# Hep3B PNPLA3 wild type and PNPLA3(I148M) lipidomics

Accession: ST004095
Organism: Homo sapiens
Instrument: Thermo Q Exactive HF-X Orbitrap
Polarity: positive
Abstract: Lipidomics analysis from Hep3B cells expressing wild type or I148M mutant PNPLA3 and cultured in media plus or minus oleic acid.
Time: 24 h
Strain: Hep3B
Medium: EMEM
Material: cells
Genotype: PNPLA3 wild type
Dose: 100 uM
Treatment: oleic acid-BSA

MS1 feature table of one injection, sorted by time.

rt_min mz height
0.86 226.9514 2.6e6
0.88 261.1308 4.8e6
0.88 239.1488 1.8e6
0.88 305.1569 1.1e6
0.88 277.1047 6.0e5
0.88 430.9136 5.8e5
0.89 414.3364 1.9e6
0.89 231.1202 7.4e5
0.89 244.1331 7.1e5
0.89 300.2016 6.9e5
0.89 275.1463 6.8e5
0.89 314.1285 6.3e5
0.91 213.1096 1.0e6
0.92 215.1254 6.8e6
0.92 353.2220 1.3e6
0.92 256.1753 1.1e6
0.92 271.1514 9.4e5
0.92 243.1202 6.9e5
0.94 257.1358 3.7e6
0.94 209.2012 2.6e6
0.94 284.1180 1.0e6
0.96 398.3415 5.7e6
0.96 331.2087 1.6e6
0.96 431.0946 7.6e5
0.97 225.1385 3.9e6
0.97 229.1410 2.6e6
0.97 251.1852 2.3e6
0.97 277.1281 1.6e6
0.97 207.1591 1.5e6
0.97 233.0784 1.3e6
0.97 294.1545 1.3e6
0.97 315.1776 1.3e6
0.97 267.1566 1.1e6
0.97 269.1358 9.5e5
0.97 254.1361 7.9e5
0.97 315.0838 7.2e5
0.97 309.1670 6.3e5
0.97 309.2268 5.9e5
0.99 261.1096 5.1e6
0.99 259.1229 1.1e6
